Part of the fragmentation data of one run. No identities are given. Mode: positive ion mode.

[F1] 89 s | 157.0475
70.066  80, 70.943  172, 83.035  166, 84.960  62, 88.953  163, 97.008  61, 110.072  65, 111.969  999, 125.003  269, 129.979  799,
141.970  115, 150.975  76, 157.048  63

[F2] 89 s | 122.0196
56.966  129, 84.960  999, 97.008  123, 102.971  238, 105.004  125, 122.020  423

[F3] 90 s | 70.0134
56.966  999, 65.007  41, 67.511  309, 67.646  47

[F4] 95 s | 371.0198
52.920  58, 69.057  66, 110.949  61, 197.076  105, 215.087  338, 249.035  88, 252.968  68, 267.046  999, 285.057  95, 311.034  497

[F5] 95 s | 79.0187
56.966  999, 58.505  45, 67.511  290, 76.516  439

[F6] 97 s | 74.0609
55.055  72, 55.935  19, 56.050  265, 56.943  43, 56.966  363, 57.034  244, 58.030  24, 74.061  999

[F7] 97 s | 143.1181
84.082  71, 84.960  999, 102.971  175, 120.981  47, 143.118  335

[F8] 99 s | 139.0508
56.966  60, 74.097  111, 80.946  54, 84.961  999, 102.971  289, 111.969  42, 115.971  48, 116.967  474, 120.981  119, 139.051  208

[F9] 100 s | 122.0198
56.966  151, 80.050  133, 84.960  999, 97.008  117, 102.971  263, 105.004  129, 122.020  426

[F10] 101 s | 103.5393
56.966  513, 58.066  74, 84.960  999, 92.031  115

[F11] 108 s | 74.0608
55.055  15, 55.935  18, 56.050  196, 56.943  51, 56.966  372, 57.034  233, 58.029  67, 74.061  999

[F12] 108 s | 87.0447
56.966  999, 79.019  50, 87.045  81

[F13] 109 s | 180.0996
84.960  231, 90.948  14, 98.985  40, 102.971  53, 105.034  31, 111.969  33, 116.973  38, 117.980  120, 120.981  17, 125.965  15,
129.979  52, 132.969  39, 134.985  15, 135.008  31, 143.997  28, 150.980  15, 155.975  31, 157.974  15, 161.970  18, 162.008  60,
163.003  56, 180.100  999

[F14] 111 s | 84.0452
56.050  129, 56.966  999, 71.953  69, 84.045  265

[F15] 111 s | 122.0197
56.966  154, 84.961  999, 97.008  107, 102.971  253, 105.004  122, 122.020  376

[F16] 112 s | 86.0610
56.966  999, 68.051  50, 69.034  66, 69.058  89, 71.953  69, 86.061  865

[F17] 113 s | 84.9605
56.966  999, 71.953  67, 84.960  542

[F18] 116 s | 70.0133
56.966  999, 67.511  288

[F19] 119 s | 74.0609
55.055  19, 55.935  19, 56.050  338, 56.943  62, 56.966  388, 57.034  245, 58.030  32, 74.061  999

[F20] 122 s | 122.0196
56.966  144, 84.960  999, 97.008  98, 102.971  241, 105.004  121, 122.020  346

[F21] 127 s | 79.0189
56.966  999, 58.506  48, 67.511  325, 76.516  443

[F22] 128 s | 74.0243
55.055  48, 56.050  245, 56.943  41, 56.966  999, 57.034  365

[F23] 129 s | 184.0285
56.966  407, 72.938  61, 84.961  181, 90.948  68, 99.004  105, 113.964  400, 115.971  66, 116.966  410, 116.973  69, 117.980  329,
131.975  311, 132.967  57, 142.982  444, 143.001  199, 158.977  173, 159.969  78, 161.012  999, 167.030  84, 179.023  483

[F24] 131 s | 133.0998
69.071  143, 86.097  999, 87.101  121

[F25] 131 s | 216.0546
56.966  97, 84.960  999, 102.971  115, 120.982  74, 149.019  70, 188.925  523, 189.044  71, 206.070  70, 207.056  57

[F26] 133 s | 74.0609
55.935  31, 56.050  320, 56.943  94, 56.966  644, 57.034  328, 58.030  73, 74.061  999

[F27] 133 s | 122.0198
56.966  297, 69.034  63, 84.961  999, 97.008  108, 102.971  245, 105.004  125, 122.020  365

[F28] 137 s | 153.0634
55.935  336, 56.966  144, 69.034  42, 83.050  66, 84.961  167, 88.953  316, 90.948  197, 92.048  398, 92.901  62, 97.008  999,
106.964  57, 106.992  51, 107.002  54, 107.951  48, 125.003  806, 125.961  251, 135.946  438, 135.956  73, 137.984  219, 153.064  794

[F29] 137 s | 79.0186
56.966  999, 67.511  302, 76.516  468

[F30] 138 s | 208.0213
56.966  364, 74.976  350, 84.960  222, 86.976  54, 92.987  82, 102.971  79, 143.001  55, 161.012  283, 179.023  999, 180.026  114,
189.007  50, 197.034  677, 198.037  67

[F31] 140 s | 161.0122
56.943  115, 56.966  85, 72.938  222, 74.976  50, 84.961  772, 90.948  188, 102.971  191, 108.959  68, 113.964  999, 114.966  56,
116.972  74, 117.980  139, 120.981  93, 131.975  913, 132.977  68, 141.959  44, 143.997  56, 161.012  115

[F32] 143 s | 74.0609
55.055  33, 56.050  270, 56.943  78, 56.966  587, 57.034  234, 58.030  33, 74.061  999

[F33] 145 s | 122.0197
56.966  155, 84.960  999, 97.008  105, 102.971  256, 105.004  114, 122.020  375

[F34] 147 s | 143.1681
84.960  999, 102.971  216, 120.981  75

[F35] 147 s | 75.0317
55.935  43, 56.050  217, 56.943  125, 56.966  999, 57.034  284, 57.045  42, 58.030  248, 72.938  221

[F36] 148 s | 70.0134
56.966  999, 61.870  41, 67.511  266, 68.050  43

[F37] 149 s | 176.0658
55.935  93, 84.960  46, 88.022  37, 97.008  91, 106.993  33, 111.969  43, 112.076  174, 114.972  112, 125.003  327, 125.961  42,
128.951  300, 129.979  95, 130.033  22, 130.087  30, 135.945  124, 135.955  22, 146.961  315, 153.956  200, 157.975  30, 158.081  78,
158.972  22, 176.066  999

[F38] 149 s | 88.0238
56.966  999, 79.019  42, 88.024  81

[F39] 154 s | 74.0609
55.055  64, 55.935  73, 56.050  258, 56.943  115, 56.966  605, 57.034  272, 58.030  68, 74.061  999

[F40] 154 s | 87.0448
56.966  999, 79.019  51

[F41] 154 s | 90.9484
56.966  999, 60.959  55, 72.938  91, 79.019  75, 88.024  108, 90.949  65

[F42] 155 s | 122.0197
56.966  129, 84.960  999, 97.008  99, 102.971  260, 105.004  122, 122.020  328

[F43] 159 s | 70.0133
55.573  41, 56.966  999, 65.314  41, 67.511  341

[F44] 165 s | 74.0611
55.935  42, 56.050  337, 56.943  130, 56.966  785, 57.034  321, 58.030  52, 74.061  999

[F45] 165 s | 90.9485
56.966  999, 60.959  50, 72.938  91, 79.019  70, 88.024  106, 90.948  67

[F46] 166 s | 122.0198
56.966  124, 84.960  999, 97.008  90, 102.971  245, 105.004  120, 122.020  327

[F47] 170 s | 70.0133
56.966  999, 67.511  238

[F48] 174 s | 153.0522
55.935  328, 56.966  46, 72.938  67, 78.998  71, 83.050  42, 88.953  350, 90.948  132, 97.008  999, 106.964  72, 106.993  139,
107.951  70, 125.003  740, 125.961  335, 128.979  60, 134.958  63, 135.946  412, 137.984  204

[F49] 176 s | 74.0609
55.055  37, 55.935  48, 56.050  338, 56.943  111, 56.966  832, 57.034  278, 57.046  51, 58.030  40, 74.061  999

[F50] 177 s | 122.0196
56.966  135, 84.960  999, 97.008  97, 102.971  252, 105.004  128, 122.020  303

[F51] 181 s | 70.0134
56.966  999, 67.511  340

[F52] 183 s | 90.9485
56.966  999, 60.959  46, 72.938  100, 79.019  72, 88.024  97, 90.949  74

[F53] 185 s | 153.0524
55.935  350, 68.943  43, 71.050  94, 72.938  45, 78.998  44, 79.055  46, 83.050  42, 88.953  373, 90.948  56, 97.008  999,
97.065  44, 106.964  57, 106.992  84, 107.951  66, 114.951  41, 125.003  547, 125.961  277, 128.978  74, 135.945  450, 135.955  93,
137.984  265, 153.053  357

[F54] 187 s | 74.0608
55.055  40, 56.050  278, 56.943  53, 56.966  665, 57.034  266, 58.030  41, 74.061  999

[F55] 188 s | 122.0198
56.966  126, 84.960  999, 97.008  86, 102.971  238, 105.004  110, 122.019  312

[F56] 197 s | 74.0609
56.051  324, 56.943  123, 56.966  841, 57.034  261, 58.030  92, 74.061  999

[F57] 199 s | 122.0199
56.966  134, 84.960  999, 95.050  192, 97.008  86, 102.971  250, 105.004  119, 122.020  293

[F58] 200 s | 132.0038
56.966  54, 72.938  778, 84.960  228, 86.097  999, 90.948  531, 102.970  59, 105.004  43, 108.959  197, 113.964  286, 122.020  41

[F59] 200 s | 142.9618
84.960  999, 102.971  267, 113.964  67, 120.981  115, 131.974  55

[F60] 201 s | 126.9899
56.966  151, 84.081  77, 84.960  931, 97.008  348, 99.004  999, 100.025  100, 102.971  226, 105.004  125, 117.014  46, 118.035  90,
120.981  98, 123.014  59

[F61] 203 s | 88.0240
56.966  999, 79.019  48, 88.024  88

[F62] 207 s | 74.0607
55.935  50, 56.050  236, 56.943  115, 56.966  804, 57.034  242, 58.030  53, 74.061  999

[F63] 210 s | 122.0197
56.966  125, 84.960  999, 97.008  93, 102.971  254, 105.004  115, 122.020  301

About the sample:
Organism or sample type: Equus caballus
Method: dd-MS2 acquisition
Material: blood plasma
Data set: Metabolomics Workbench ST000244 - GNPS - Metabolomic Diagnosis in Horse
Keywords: Metabolomics Workbench, ST000244, comparison
